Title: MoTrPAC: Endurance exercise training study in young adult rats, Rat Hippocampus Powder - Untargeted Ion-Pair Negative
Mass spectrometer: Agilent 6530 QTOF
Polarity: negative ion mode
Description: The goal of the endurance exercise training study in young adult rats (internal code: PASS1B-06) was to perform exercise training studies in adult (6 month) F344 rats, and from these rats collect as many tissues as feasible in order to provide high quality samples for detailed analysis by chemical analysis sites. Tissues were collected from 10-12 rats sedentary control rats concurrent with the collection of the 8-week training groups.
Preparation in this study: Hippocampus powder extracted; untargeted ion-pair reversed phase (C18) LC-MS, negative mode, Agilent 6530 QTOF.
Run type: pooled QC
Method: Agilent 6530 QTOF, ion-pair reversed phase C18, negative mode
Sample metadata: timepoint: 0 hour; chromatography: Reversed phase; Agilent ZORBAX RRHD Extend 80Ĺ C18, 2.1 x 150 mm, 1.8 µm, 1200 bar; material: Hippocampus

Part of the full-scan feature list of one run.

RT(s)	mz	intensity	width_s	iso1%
361	652.799	1.8e3	4	-
361	457.012	1.3e3	9	-
361	137.892	1.2e3	8	-
361	434.864	1.1e3	7	-
362	135.895	4.2e3	14	-
362	456.011	2.5e3	6	-
362	401.945	1.7e3	9	-
362	458.008	1.7e3	8	-
364	132.900	1.7e3	7	-
365	155.865	1.1e3	18	-
369	399.948	1.7e3	17	-
369	153.869	1.2e3	22	-
370	957.970	4.4e3	25	29
370	70.946	1.6e3	17	-
382	199.804	1.6e3	6	-
383	195.811	1.9e3	5	-
384	197.808	1.5e3	9	-
387	307.035	2.5e3	10	-
387	501.051	1.6e3	8	-
387	406.317	1.6e3	9	-
388	201.038	3.7e3	5	-
388	531.063	3.3e3	8	24
388	425.065	3.0e3	5	-
388	389.038	2.8e3	6	-
388	526.174	1.9e3	5	-
388	313.051	1.7e3	6	-
388	501.054	1.7e3	10	-
388	437.022	1.5e3	4	-
388	422.059	1.3e3	6	-
388	537.078	1.2e3	7	-
388	135.894	1.2e3	5	-
388	549.036	1.0e3	7	-
389	89.025	4.5e3	11	-
389	471.040	2.2e3	7	-
389	346.989	2.0e3	5	-
389	459.002	1.2e3	6	-
389	583.055	1.2e3	6	-
390	411.019	1.7e3	8	-
390	359.027	1.6e3	6	-
390	559.006	1.4e3	4	-
390	368.972	1.3e3	12	-
390	565.020	1.3e3	5	-
390	483.020	1.3e3	7	-
390	441.031	1.2e3	8	-
390	417.036	1.1e3	7	-
390	477.003	1.1e3	5	-
391	450.974	1.4e3	11	-
392	329.016	1.2e3	9	-
392	617.012	1.1e3	8	-
392	371.005	1.1e3	6	-
393	535.009	1.8e3	7	-
393	463.014	1.7e3	6	-
393	480.986	1.6e3	21	-
393	398.981	1.4e3	18	-
393	247.014	1.1e3	9	-
394	453.008	1.8e3	7	-
394	387.026	1.4e3	14	-
394	493.023	1.3e3	11	-
395	587.003	1.8e3	5	-
395	498.984	1.8e3	20	-
395	299.006	1.4e3	10	-
395	234.976	1.2e3	21	-
395	580.989	1.1e3	20	-
396	505.002	2.3e3	17	-
396	598.957	1.2e3	9	-
397	146.984	2.4e3	7	-
397	531.095	1.6e3	4	-
397	141.017	1.5e3	21	-
397	346.297	1.3e3	22	-
397	265.042	1.3e3	4	-
398	473.084	1.6e3	6	-
398	315.096	1.2e3	8	-
398	555.088	1.2e3	9	-
398	116.973	1.1e3	8	-
399	443.075	4.5e3	7	23
399	361.072	3.8e3	9	-
399	92.928	3.3e3	10	-
399	407.172	2.7e3	5	-
399	505.141	2.1e3	6	-
399	511.156	1.6e3	5	-
399	461.050	1.5e3	10	-
399	507.137	1.3e3	4	-
399	625.046	1.1e3	5	-
400	429.155	4.4e3	6	41
400	94.925	2.6e3	7	-
400	136.892	2.5e3	9	-
400	587.141	2.4e3	9	-
400	261.041	2.4e3	6	-
400	381.009	2.0e3	18	-
400	567.068	1.8e3	8	-
400	649.206	1.8e3	7	-
400	285.086	1.7e3	9	-
400	569.108	1.7e3	8	-
400	379.045	1.6e3	9	-
400	449.093	1.6e3	9	-
400	117.929	1.5e3	9	-
400	115.921	1.5e3	17	-
400	545.049	1.2e3	6	-
400	483.027	1.2e3	6	-
400	543.048	1.1e3	5	-
